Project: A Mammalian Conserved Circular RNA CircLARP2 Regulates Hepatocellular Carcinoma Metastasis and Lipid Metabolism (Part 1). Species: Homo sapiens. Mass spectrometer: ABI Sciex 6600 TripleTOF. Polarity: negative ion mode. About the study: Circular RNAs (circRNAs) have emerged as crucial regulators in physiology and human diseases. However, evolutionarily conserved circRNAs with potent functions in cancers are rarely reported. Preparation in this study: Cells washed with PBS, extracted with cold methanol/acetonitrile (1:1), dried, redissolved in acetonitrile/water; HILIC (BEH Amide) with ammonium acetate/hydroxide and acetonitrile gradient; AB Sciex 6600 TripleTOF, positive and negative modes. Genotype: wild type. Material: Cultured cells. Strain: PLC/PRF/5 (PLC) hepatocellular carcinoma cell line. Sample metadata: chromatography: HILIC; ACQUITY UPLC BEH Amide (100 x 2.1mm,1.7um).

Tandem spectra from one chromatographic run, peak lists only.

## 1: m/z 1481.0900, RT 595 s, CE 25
• 253.2181 53
• 254.2206 15
• 281.2495 70
• 282.2524 17
• 303.2344 100
• 304.2373 24
• 714.5093 16
• 715.5143 14
• 764.5255 28
• 765.5283 30

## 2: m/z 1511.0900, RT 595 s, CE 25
• 241.2186 5
• 255.2328 8
• 259.2439 10
• 281.2493 49
• 282.2513 14
• 303.2340 100
• 304.2381 33
• 478.2946 7
• 764.5291 34
• 765.5331 31

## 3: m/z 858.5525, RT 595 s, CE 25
• 112.9849 100
• 217.1760 4
• 281.2495 6
• 329.2514 14
• 388.4476 3
• 431.4328 3
• 521.3185 3
• 781.0204 3
• 790.5358 8

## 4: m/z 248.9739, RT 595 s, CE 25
• 170.1846 1
• 248.9740 100

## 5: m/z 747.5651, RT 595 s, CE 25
• 140.0115 8
• 229.1969 9
• 283.2442 50
• 284.2476 44
• 327.2344 96
• 328.2377 100
• 418.2743 10
• 419.2777 11
• 436.2851 33
• 437.2881 35

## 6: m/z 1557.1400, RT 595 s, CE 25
• 255.2344 19
• 267.2335 28
• 281.2491 53
• 303.2339 100
• 304.2368 24
• 329.2485 23
• 730.5467 37
• 731.5491 26
• 750.5557 35
• 751.5455 37

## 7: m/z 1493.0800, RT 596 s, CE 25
• 229.1963 8
• 283.2444 41
• 284.2477 13
• 327.2344 100
• 328.2373 34
• 418.2759 9
• 436.2854 27
• 437.2921 9
• 746.5168 53
• 747.5192 52

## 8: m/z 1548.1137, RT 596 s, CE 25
• 253.2182 28
• 255.2343 30
• 267.2344 35
• 279.2343 27
• 281.2494 100
• 303.2341 98
• 714.5057 13
• 730.5436 45
• 742.5421 42
• 764.5260 61

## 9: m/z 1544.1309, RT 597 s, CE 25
• 129.3292 10
• 202.9325 10
• 253.2182 100
• 255.2337 31
• 279.2337 17
• 281.2501 21
• 305.2485 54
• 700.5290 51
• 768.5529 68
• 772.0603 12

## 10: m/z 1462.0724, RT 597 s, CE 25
• 253.2179 21
• 255.2341 12
• 279.2337 26
• 281.2501 15
• 283.2440 39
• 327.2342 100
• 436.2858 30
• 714.5131 15
• 715.5172 8
• 746.5159 78

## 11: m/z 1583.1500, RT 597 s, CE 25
• 255.2336 41
• 267.2346 89
• 303.2331 75
• 327.2350 45
• 329.2487 100
• 330.2542 37
• 730.5384 78
• 731.5499 37
• 776.5605 65
• 777.5681 66

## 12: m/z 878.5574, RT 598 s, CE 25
• 112.9849 49
• 255.2335 29
• 281.2495 100
• 285.2579 20
• 301.2171 18
• 303.2344 18
• 311.2740 10
• 329.2504 95
• 355.2658 39
• 818.5756 81
